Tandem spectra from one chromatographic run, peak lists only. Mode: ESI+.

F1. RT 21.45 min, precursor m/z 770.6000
x <- c(711.5542, 710.5974, 709.7675, 629.6254, 587.6573, 586.5760, 564.5686, 530.4026, 506.4398, 504.3812, 184.0860)
RelativeIntensity <- c(38, 100, 11, 5, 1, 2, 2, 3, 1, 4, 72)

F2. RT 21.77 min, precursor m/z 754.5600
x <- c(736.6104, 735.6376, 734.6898, 695.5157, 613.7190, 394.3217, 393.3187, 392.3495, 363.2831, 362.3117, 361.3117)
RelativeIntensity <- c(35, 8, 1, 1, 2, 54, 100, 67, 15, 26, 14)

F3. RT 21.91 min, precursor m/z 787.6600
x <- c(769.7167, 768.7943, 186.1717, 185.0737, 184.0445)
RelativeIntensity <- c(13, 4, 4, 17, 100)

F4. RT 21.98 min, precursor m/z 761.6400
x <- c(743.6349, 742.6476, 186.0417, 185.0489, 184.0254)
RelativeIntensity <- c(20, 3, 11, 29, 100)

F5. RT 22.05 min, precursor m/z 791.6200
x <- c(187.0809, 186.0773, 185.0765, 184.0729, 124.9995)
RelativeIntensity <- c(1, 18, 28, 100, 3)

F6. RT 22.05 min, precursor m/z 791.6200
x <- c(762.2161, 526.4385, 525.4952, 186.0468, 185.0425, 184.0606)
RelativeIntensity <- c(3, 1, 1, 14, 29, 100)

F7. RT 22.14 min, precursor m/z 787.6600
x <- c(769.6961, 768.8181, 186.0807, 185.0267, 184.0615)
RelativeIntensity <- c(21, 5, 8, 26, 100)

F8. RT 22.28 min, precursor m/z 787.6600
x <- c(787.6531, 769.7129, 768.7345, 663.6948, 186.0683, 185.0381, 184.0541)
RelativeIntensity <- c(2, 20, 5, 1, 6, 23, 100)

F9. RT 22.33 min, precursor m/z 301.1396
x <- c(301.1372, 286.3087, 284.1922, 283.0009, 255.3080, 245.2254, 241.2722, 181.1580, 109.0330)
RelativeIntensity <- c(100, 2, 4, 14, 2, 5, 1, 1, 1)

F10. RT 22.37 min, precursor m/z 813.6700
x <- c(796.7036, 795.6528, 794.7208, 755.6796, 754.7088, 753.6006, 689.6385, 667.6647, 628.6563, 185.9966, 185.0129, 184.0350)
RelativeIntensity <- c(1, 19, 8, 3, 3, 4, 3, 1, 1, 5, 23, 100)

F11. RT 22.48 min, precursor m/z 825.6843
x <- c(807.7170, 796.4042, 795.4968, 766.6441, 765.6310, 642.6327, 641.6118, 198.0297, 185.0154, 184.0818)
RelativeIntensity <- c(23, 1, 2, 18, 9, 3, 1, 1, 2, 100)

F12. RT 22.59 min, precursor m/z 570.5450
x <- c(496.5134, 328.3166, 327.3704, 299.2615, 283.3123, 272.3126, 271.3283, 225.1925, 207.1766, 177.2049, 163.1503, 158.1797, 151.1301, 149.0887, 137.1270, 135.1033, 123.0956, 121.1483)
RelativeIntensity <- c(11, 16, 2, 27, 2, 100, 10, 50, 4, 2, 3, 4, 4, 8, 5, 9, 5, 5)

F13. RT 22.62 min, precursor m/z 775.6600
x <- c(757.6609, 756.6364, 650.6014, 186.0316, 185.0124, 184.0594)
RelativeIntensity <- c(11, 14, 1, 5, 20, 100)

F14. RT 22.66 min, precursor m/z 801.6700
x <- c(199.0923, 198.0885, 186.0773, 185.0765, 184.0729, 124.9994)
RelativeIntensity <- c(1, 12, 6, 20, 100, 2)

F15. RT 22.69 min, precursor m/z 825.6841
x <- c(807.7003, 766.6262, 765.6360, 642.6091, 184.9401, 184.0259)
RelativeIntensity <- c(23, 11, 5, 2, 1, 100)

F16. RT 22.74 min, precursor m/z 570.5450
x <- c(553.4500, 552.6302, 551.5875, 496.5240, 371.2224, 328.3188, 299.2774, 272.2861, 271.3142, 254.2749, 253.2559, 225.1953, 207.1766, 163.1721, 149.0801, 137.1012, 135.1574, 121.0673)
RelativeIntensity <- c(15, 27, 69, 8, 12, 16, 32, 100, 10, 24, 4, 48, 5, 4, 8, 4, 9, 4)

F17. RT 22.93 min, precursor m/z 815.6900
x <- c(798.7559, 797.7607, 796.7050, 691.6765, 690.7152, 186.1012, 185.0435, 184.0518)
RelativeIntensity <- c(1, 32, 5, 4, 3, 10, 26, 100)

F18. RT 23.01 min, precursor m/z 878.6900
x <- c(860.6265, 859.7137, 848.5612, 819.6536, 818.5078, 716.1673, 695.6727, 592.5724, 591.4919, 186.0112, 185.0251, 184.0373)
RelativeIntensity <- c(2, 1, 1, 4, 2, 1, 4, 3, 4, 7, 26, 100)

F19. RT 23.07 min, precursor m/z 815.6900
x <- c(797.7723, 796.8859, 186.0510, 185.0603, 184.0738)
RelativeIntensity <- c(30, 2, 10, 25, 100)

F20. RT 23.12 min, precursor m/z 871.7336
x <- c(854.0933, 852.7173, 839.5612, 835.9805, 825.5377, 813.5870, 812.4890, 811.6781, 699.2639, 689.5366, 688.5315, 687.2209, 635.7002, 633.6587, 632.4725, 526.9168, 310.1942, 307.2755)
RelativeIntensity <- c(8, 2, 3, 5, 3, 40, 40, 8, 3, 11, 100, 5, 3, 3, 5, 3, 2, 5)

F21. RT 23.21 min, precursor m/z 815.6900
x <- c(806.6503, 797.7189, 604.5494, 186.1020, 185.0622, 184.0230)
RelativeIntensity <- c(2, 28, 1, 9, 25, 100)

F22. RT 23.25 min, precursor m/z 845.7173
x <- c(837.3595, 836.3862, 828.6780, 827.7216, 816.9092, 816.1968, 809.8757, 807.1776, 787.6500, 786.6702, 683.7904, 663.5439, 662.6852, 660.6498, 635.3286, 630.7780, 607.4482, 184.1781)
RelativeIntensity <- c(33, 57, 16, 100, 32, 70, 23, 15, 19, 35, 21, 18, 42, 15, 22, 18, 56, 58)

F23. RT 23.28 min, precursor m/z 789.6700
x <- c(771.6652, 770.6775, 186.0300, 185.0572, 184.0195)
RelativeIntensity <- c(15, 10, 5, 20, 100)

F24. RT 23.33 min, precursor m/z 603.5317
x <- c(603.5406, 585.5471, 584.5756, 547.5533, 529.4758, 511.4583, 339.2797, 323.3106, 321.2141, 265.1883, 247.2057, 191.1429, 177.1826, 165.0878, 163.0577, 151.1491, 149.0676, 135.0412)
RelativeIntensity <- c(100, 16, 24, 5, 20, 4, 36, 2, 15, 78, 20, 2, 2, 4, 3, 3, 6, 7)

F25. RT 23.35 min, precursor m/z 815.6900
x <- c(797.6122, 186.0395, 185.0325, 184.0300)
RelativeIntensity <- c(29, 9, 26, 100)

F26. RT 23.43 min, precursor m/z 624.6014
x <- c(615.4645, 607.4706, 606.6523, 605.7176, 568.2853, 566.6930, 565.9313, 564.5178, 563.3904, 512.4504, 503.9592, 485.7911, 400.7125, 385.3914, 342.8547, 341.3999, 325.3681, 297.3385)
RelativeIntensity <- c(13, 7, 100, 25, 21, 5, 14, 7, 5, 8, 4, 6, 4, 4, 5, 10, 6, 4)

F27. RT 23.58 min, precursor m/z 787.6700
x <- c(769.6824, 646.6544, 645.7175, 183.9960)
RelativeIntensity <- c(22, 3, 1, 100)

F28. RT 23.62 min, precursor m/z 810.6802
x <- c(810.6688, 751.5797, 750.5739, 630.6204, 627.5861, 626.5823, 391.3116, 390.3055, 389.3035, 280.2630, 264.2683, 262.2523, 198.0886, 185.0776, 184.0728, 146.9812, 124.9994, 104.1063)
RelativeIntensity <- c(5, 20, 11, 1, 43, 24, 2, 3, 2, 3, 5, 15, 9, 2, 100, 9, 2, 1)

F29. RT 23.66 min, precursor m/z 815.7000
x <- c(797.6583, 796.6924, 786.1491, 785.2195, 756.7038, 691.7127, 632.7557, 186.0635, 184.9927, 184.0301)
RelativeIntensity <- c(18, 4, 2, 4, 1, 2, 1, 2, 6, 100)

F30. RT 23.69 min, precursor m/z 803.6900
x <- c(785.6444, 784.6581, 186.0303, 185.0115, 184.0542)
RelativeIntensity <- c(10, 18, 3, 17, 100)

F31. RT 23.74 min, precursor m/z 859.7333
x <- c(842.0470, 841.2668, 830.8734, 829.9133, 825.6893, 824.7505, 823.7204, 800.7413, 799.6929, 676.6282, 621.4099, 475.4020, 474.3699, 469.3651, 413.3830, 386.2991, 385.4015, 184.0233)
RelativeIntensity <- c(100, 53, 13, 57, 10, 32, 51, 26, 15, 24, 48, 86, 90, 16, 14, 15, 18, 29)

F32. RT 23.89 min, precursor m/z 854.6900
x <- c(836.7753, 795.6706, 794.7264, 794.1153, 671.7390, 567.5286, 186.0485, 185.0587, 184.0677)
RelativeIntensity <- c(1, 13, 7, 2, 3, 1, 3, 11, 100)

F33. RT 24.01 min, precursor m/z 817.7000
x <- c(799.7245, 798.9470, 757.5580, 693.6288, 671.6172, 186.0302, 185.0331, 184.0371)
RelativeIntensity <- c(32, 3, 2, 29, 13, 8, 24, 100)

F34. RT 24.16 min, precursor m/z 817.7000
x <- c(799.7749, 798.7459, 186.0664, 185.0525, 184.0446)
RelativeIntensity <- c(33, 1, 12, 28, 100)

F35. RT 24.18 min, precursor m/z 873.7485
x <- c(856.7097, 855.8839, 855.0509, 839.7058, 838.7983, 837.7905, 815.7216, 814.6494, 813.6415, 691.6469, 690.5623, 688.3531, 635.3571, 634.5359, 599.5280, 310.2913, 309.3561, 184.0679)
RelativeIntensity <- c(34, 76, 15, 18, 18, 84, 21, 27, 13, 15, 46, 18, 100, 22, 12, 32, 50, 18)

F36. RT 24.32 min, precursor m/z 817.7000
x <- c(817.6890, 799.7055, 693.6942, 671.7667, 186.0629, 185.0521, 184.0720)
RelativeIntensity <- c(10, 35, 2, 2, 8, 25, 100)

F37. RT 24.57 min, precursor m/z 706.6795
x <- c(688.5533, 656.9492, 632.1127, 580.3625, 579.3583, 479.1562, 471.7455, 454.2222, 453.2180, 436.3495, 398.7139, 327.0779, 280.2634, 262.2524, 184.0729, 115.8739, 99.0085)
RelativeIntensity <- c(17, 14, 13, 100, 45, 12, 11, 52, 57, 20, 13, 24, 16, 37, 76, 10, 10)

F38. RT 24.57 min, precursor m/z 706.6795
x <- c(689.5888, 688.5801, 687.6543, 670.6580, 658.5153, 648.6020, 647.3863, 646.3745, 642.4715, 630.6207, 581.3197, 580.3067, 579.3447, 468.4746, 454.2957, 453.1447, 440.3770, 436.2920)
RelativeIntensity <- c(29, 100, 23, 9, 7, 91, 5, 15, 5, 55, 13, 93, 59, 5, 11, 5, 6, 10)

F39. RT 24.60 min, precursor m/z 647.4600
x <- c(629.7253, 628.6868, 591.4725, 535.3902, 479.3073, 442.0982, 441.3156, 403.2813, 385.2725, 347.2081, 329.1934, 291.1451)
RelativeIntensity <- c(2, 1, 34, 2, 2, 2, 100, 1, 11, 7, 2, 2)

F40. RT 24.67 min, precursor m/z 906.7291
x <- c(906.7375, 889.8756, 888.7319, 887.9918, 870.7473, 868.1835, 848.6949, 847.6369, 846.6489, 845.8408, 824.7479, 723.6451, 722.6734, 701.7277, 620.5005, 548.5674, 429.1254, 184.0227)
RelativeIntensity <- c(100, 1, 3, 2, 1, 1, 8, 36, 41, 5, 1, 7, 1, 1, 5, 1, 1, 36)

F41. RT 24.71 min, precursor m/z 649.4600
x <- c(631.7188, 593.4675, 592.4677, 591.5764, 443.3208, 442.3382, 441.3725, 387.3014, 386.2706, 385.3170, 348.1959, 347.1928)
RelativeIntensity <- c(5, 22, 36, 5, 39, 100, 45, 3, 9, 8, 5, 6)

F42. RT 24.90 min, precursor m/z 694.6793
x <- c(677.5090, 676.6415, 675.7245, 663.2887, 659.6099, 658.7675, 646.6269, 640.7007, 636.5770, 635.2457, 634.3636, 632.7120, 618.5923, 570.5160, 455.3733, 311.3542, 310.3332, 309.2777)
RelativeIntensity <- c(20, 100, 3, 2, 7, 5, 2, 1, 39, 3, 6, 3, 25, 4, 2, 16, 2, 11)

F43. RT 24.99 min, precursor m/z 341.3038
x <- c(341.3021, 285.2904, 267.2312, 265.2975, 249.2414, 201.2580, 151.1787, 149.0497, 125.1535, 123.1070, 117.0667, 111.0877, 109.0811, 103.0487, 97.1068, 95.1238, 83.1130, 81.0584)
RelativeIntensity <- c(90, 100, 65, 5, 17, 3, 10, 2, 6, 26, 2, 22, 32, 3, 35, 41, 19, 28)

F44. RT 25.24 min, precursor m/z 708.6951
x <- c(691.5981, 690.5620, 689.1884, 678.2463, 673.6333, 663.6206, 652.4899, 651.5836, 650.6326, 648.6207, 632.7278, 582.4126, 559.7703, 522.6008, 508.5276, 427.4120, 411.4885, 340.0477)
RelativeIntensity <- c(14, 19, 1, 1, 1, 3, 4, 2, 100, 4, 51, 2, 1, 1, 1, 1, 3, 1)

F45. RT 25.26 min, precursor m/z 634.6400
x <- c(634.6417, 616.6335, 615.6252, 370.3943, 369.3916, 368.3884, 284.2845, 283.2819, 282.2788, 266.2739, 265.2714, 264.2682, 254.2750, 253.2717, 252.2683, 121.1009, 95.0850)
RelativeIntensity <- c(6, 11, 2, 2, 3, 5, 6, 24, 20, 28, 100, 78, 4, 12, 11, 1, 1)

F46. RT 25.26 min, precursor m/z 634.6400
x <- c(617.2979, 616.6160, 615.6401, 604.6390, 603.6659, 370.4047, 369.3880, 368.3770, 284.3448, 283.2697, 282.2805, 266.2476, 265.2596, 264.2887, 253.2855, 252.2903)
RelativeIntensity <- c(3, 100, 40, 14, 5, 2, 4, 3, 2, 5, 5, 17, 45, 38, 1, 1)

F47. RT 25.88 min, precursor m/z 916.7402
x <- c(899.7830, 881.7943, 637.5563, 636.5579, 635.5265, 634.5306, 633.5286, 623.5823, 622.6168, 621.5630, 619.5256, 599.5268, 597.5471, 595.5523, 571.5393, 337.2917, 317.2401, 315.2280)
RelativeIntensity <- c(100, 9, 9, 10, 20, 9, 17, 25, 6, 50, 19, 7, 76, 49, 17, 12, 28, 32)

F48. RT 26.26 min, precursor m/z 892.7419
x <- c(636.4672, 635.4639, 612.4672, 611.4633, 598.4884, 597.4851, 575.5020, 573.4868, 547.4713, 318.2116, 317.2082, 311.2581, 135.1166, 133.1010, 121.1009, 119.0853, 109.1009, 95.0851)
RelativeIntensity <- c(10, 12, 6, 8, 4, 8, 4, 7, 4, 28, 100, 3, 4, 3, 5, 4, 4, 5)

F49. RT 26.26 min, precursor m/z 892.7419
x <- c(875.7004, 857.7228, 636.4523, 635.4483, 621.4855, 619.4244, 612.4407, 611.4384, 599.5466, 598.4439, 597.4571, 595.5105, 573.4498, 571.4525, 547.4194, 318.1928, 317.1956, 311.2214)
RelativeIntensity <- c(97, 9, 19, 36, 20, 12, 9, 19, 7, 13, 44, 15, 74, 30, 47, 19, 100, 7)

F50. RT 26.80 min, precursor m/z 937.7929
x <- c(877.7168, 705.3984, 666.1791, 599.9351, 424.2640, 331.3883, 304.1087, 268.0240, 247.3020, 240.2774, 225.9410, 165.0956, 136.9236, 123.9681)
RelativeIntensity <- c(100, 14, 15, 13, 12, 12, 11, 15, 12, 12, 12, 11, 12, 14)

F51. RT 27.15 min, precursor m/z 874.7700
x <- c(857.7311, 856.7631, 839.7252, 838.7147, 619.6017, 605.5192, 604.5433, 603.5023, 602.5229, 601.5308, 600.5477, 599.5314, 578.4914, 577.4768, 576.4958, 575.5013, 574.5276, 573.5084)
RelativeIntensity <- c(100, 51, 11, 6, 2, 2, 2, 48, 63, 26, 6, 2, 1, 39, 60, 63, 63, 25)

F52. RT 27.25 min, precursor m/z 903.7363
x <- c(886.8495, 885.7868, 625.5253, 624.5095, 623.5435, 622.7585, 621.5659, 605.5992, 604.6011, 603.6119, 602.5687, 601.5623, 600.6539, 599.5173, 597.5026)
RelativeIntensity <- c(2, 6, 6, 6, 100, 7, 67, 1, 2, 2, 2, 9, 1, 6, 1)

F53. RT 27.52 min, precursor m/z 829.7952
x <- c(813.7548, 812.7547, 571.3325, 570.5501, 524.4403, 523.5366)
RelativeIntensity <- c(1, 7, 19, 100, 7, 48)

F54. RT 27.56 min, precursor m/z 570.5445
x <- c(570.5500, 514.5608, 496.5404, 328.3017, 299.1952, 272.2822, 271.3163, 254.2611, 225.2009, 207.1643, 172.1837, 158.1667, 151.1300, 149.1027, 137.0764, 135.0693, 123.1245, 121.0846)
RelativeIntensity <- c(100, 2, 6, 10, 11, 56, 5, 13, 28, 3, 2, 2, 2, 3, 3, 6, 2, 2)

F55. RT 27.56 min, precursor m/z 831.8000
x <- c(575.5027, 572.5527, 571.5497, 570.5465, 525.4777, 524.4747, 523.4710, 300.2629, 273.2992, 272.2961, 226.2239, 225.2206, 135.1164, 123.1163, 121.1006, 111.1165, 109.1007, 95.0850)
RelativeIntensity <- c(2, 100, 79, 23, 38, 38, 12, 1, 4, 4, 5, 7, 2, 2, 2, 2, 4, 5)

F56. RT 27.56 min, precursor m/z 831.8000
x <- c(814.8218, 813.7915, 603.5542, 577.6137, 575.5082, 573.1693, 572.5505, 571.6107, 570.6240, 569.7596, 549.5893, 525.4836, 524.4862, 523.5239)
RelativeIntensity <- c(12, 2, 2, 2, 7, 2, 100, 90, 28, 1, 3, 36, 37, 12)

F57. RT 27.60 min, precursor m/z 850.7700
x <- c(833.8147, 832.7488, 815.8205, 605.5828, 604.5670, 603.4922, 579.5104, 578.4927, 577.4946, 576.5267, 575.5154, 553.4850, 552.4913, 551.4758, 550.4818, 549.5038)
RelativeIntensity <- c(36, 3, 2, 18, 13, 3, 49, 44, 98, 75, 20, 12, 13, 100, 95, 32)

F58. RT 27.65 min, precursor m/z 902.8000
x <- c(885.7731, 884.7812, 867.7546, 866.8254, 629.5277, 628.5967, 619.5784, 605.5215, 604.5295, 603.5401, 602.5659, 601.5703, 600.6494, 340.3295, 339.3770)
RelativeIntensity <- c(98, 14, 11, 2, 1, 1, 1, 36, 38, 100, 97, 31, 1, 1, 1)

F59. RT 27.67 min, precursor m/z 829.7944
x <- c(570.5462, 524.4730, 523.4707, 299.2573, 272.2959, 254.2856, 225.2208, 207.2102, 149.1319, 137.1322, 135.1166, 125.1323, 123.1164, 121.1007, 111.1166, 109.1008, 97.1009, 95.0850)
RelativeIntensity <- c(100, 1, 45, 3, 7, 2, 10, 1, 1, 2, 3, 1, 3, 2, 2, 5, 2, 6)

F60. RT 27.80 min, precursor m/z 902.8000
x <- c(885.8446, 884.8491, 867.8996, 629.5902, 628.6403, 627.6056, 607.5968, 606.5919, 605.5902, 604.5734, 603.5637, 602.5836, 601.5659, 600.5571, 599.6434, 579.5671, 578.5740, 577.5706)
RelativeIntensity <- c(100, 17, 13, 13, 11, 3, 4, 4, 28, 31, 49, 49, 23, 10, 3, 10, 11, 7)

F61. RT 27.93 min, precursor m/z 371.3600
x <- c(288.2639, 274.2558, 260.2426, 259.2439, 258.2923, 245.2179, 244.2046, 243.2258, 234.2448, 230.1721, 216.1736, 204.1828, 190.1563, 176.1423, 175.1406, 162.1851, 161.1427, 147.1133)
RelativeIntensity <- c(52, 46, 68, 38, 59, 26, 100, 46, 35, 38, 40, 37, 28, 29, 26, 33, 33, 32)

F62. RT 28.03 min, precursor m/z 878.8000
x <- c(861.8185, 860.9707, 843.8935, 605.5561, 604.5872, 603.6115, 579.5356, 578.5878, 577.6229)
RelativeIntensity <- c(26, 4, 1, 60, 55, 17, 93, 100, 34)

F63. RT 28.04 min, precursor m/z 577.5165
x <- c(577.5111, 521.4986, 503.5297, 321.2601, 313.2169, 265.2549, 247.2426, 239.2143, 221.1922, 177.1198, 165.1659, 163.1051, 151.1401, 149.1232, 137.1156, 135.0979, 123.0674, 121.0894)
RelativeIntensity <- c(100, 1, 6, 8, 11, 47, 11, 22, 2, 1, 3, 2, 3, 3, 4, 5, 2, 2)

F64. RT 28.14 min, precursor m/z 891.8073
x <- c(874.7789, 874.0299, 618.6208, 609.6022, 604.5143, 603.5667, 594.5612, 593.4158, 592.5045, 591.5060)
RelativeIntensity <- c(17, 2, 1, 1, 50, 26, 1, 2, 100, 53)

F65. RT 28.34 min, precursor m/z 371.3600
x <- c(288.2958, 274.2754, 260.2650, 259.2516, 258.2301, 244.2435, 243.2488, 234.2162, 230.2749, 216.2162, 204.1884, 190.1818, 189.1846, 176.1738, 162.1802, 161.1485, 149.1563, 135.1148)
RelativeIntensity <- c(53, 56, 63, 32, 59, 100, 45, 34, 30, 45, 37, 31, 29, 29, 29, 34, 30, 32)

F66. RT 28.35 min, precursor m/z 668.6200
x <- c(651.6927, 650.6703, 372.1737, 371.3747, 370.3920, 369.4007, 245.2600, 243.1673, 175.1864)
RelativeIntensity <- c(13, 4, 2, 68, 100, 41, 1, 2, 1)

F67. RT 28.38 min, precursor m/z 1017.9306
x <- c(741.7433, 737.7447, 729.6691, 687.6843, 661.5778, 649.6104, 647.6103, 635.6600, 565.4736, 493.4482, 370.0008, 369.3190, 367.3520, 313.3765, 287.2412, 259.2137, 257.1673, 243.1729)
RelativeIntensity <- c(2, 4, 4, 2, 3, 61, 29, 2, 8, 8, 3, 100, 2, 2, 2, 2, 2, 3)

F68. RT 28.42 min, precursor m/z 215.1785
x <- c(196.9678, 187.1300, 173.1432, 159.0688, 155.1193, 147.0553, 145.8280, 145.0578, 135.1131, 133.0683, 131.1080, 123.1188, 121.1351, 119.0828, 107.0563, 105.0378, 97.0886, 81.0166)
RelativeIntensity <- c(2, 80, 42, 100, 2, 20, 1, 52, 17, 79, 15, 3, 35, 50, 25, 38, 6, 12)

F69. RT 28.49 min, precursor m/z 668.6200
x <- c(660.5119, 659.8328, 651.5499, 650.5937, 632.9589, 610.2277, 608.7032, 583.3965, 525.6265, 458.4284, 371.2882, 370.3282, 369.3242, 367.3559, 311.3053, 301.2734, 257.1064, 244.0421)
RelativeIntensity <- c(2, 3, 21, 21, 2, 2, 1, 1, 2, 2, 74, 100, 50, 1, 5, 2, 2, 2)

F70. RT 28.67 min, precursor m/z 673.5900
x <- c(655.4770, 370.4460, 369.4562, 305.2025, 304.2237, 303.2122)
RelativeIntensity <- c(2, 2, 1, 9, 63, 100)

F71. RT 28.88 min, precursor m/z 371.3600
x <- c(288.2844, 274.2725, 260.2661, 259.2718, 258.2448, 257.2328, 244.2223, 243.2368, 234.2484, 230.1906, 216.1922, 204.1869, 203.1851, 175.1831, 162.1590, 161.1662, 147.1431, 135.1008)
RelativeIntensity <- c(56, 53, 67, 32, 69, 31, 100, 49, 35, 36, 46, 35, 29, 30, 34, 39, 35, 32)

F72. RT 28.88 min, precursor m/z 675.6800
x <- c(491.5496, 398.3004, 395.8172, 371.3580, 370.3540, 369.3518, 348.4016, 307.2502, 306.2477, 305.2447, 293.1045, 193.1606, 161.1327, 149.1313, 147.1154, 135.1165, 108.0880, 95.0845)
RelativeIntensity <- c(6, 5, 7, 21, 23, 16, 6, 38, 100, 89, 6, 6, 7, 7, 6, 10, 6, 6)

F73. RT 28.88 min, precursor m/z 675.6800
x <- c(667.6400, 658.6340, 657.7910, 524.1238, 371.3612, 370.3391, 369.3665, 308.1795, 307.2372, 306.2121, 305.2435)
RelativeIntensity <- c(2, 2, 4, 2, 4, 6, 20, 1, 40, 100, 77)

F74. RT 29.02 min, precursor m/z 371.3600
x <- c(288.2856, 274.2618, 260.2470, 259.2532, 258.2139, 245.2118, 244.2195, 243.2106, 234.2343, 230.1617, 216.1655, 204.1646, 190.1656, 162.1215, 161.1056, 149.1219, 147.1080, 135.0892)
RelativeIntensity <- c(57, 50, 51, 42, 59, 34, 100, 52, 41, 34, 44, 35, 38, 38, 38, 34, 32, 34)

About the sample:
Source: Homo sapiens
Instrument: LTQ Velos ETD
Run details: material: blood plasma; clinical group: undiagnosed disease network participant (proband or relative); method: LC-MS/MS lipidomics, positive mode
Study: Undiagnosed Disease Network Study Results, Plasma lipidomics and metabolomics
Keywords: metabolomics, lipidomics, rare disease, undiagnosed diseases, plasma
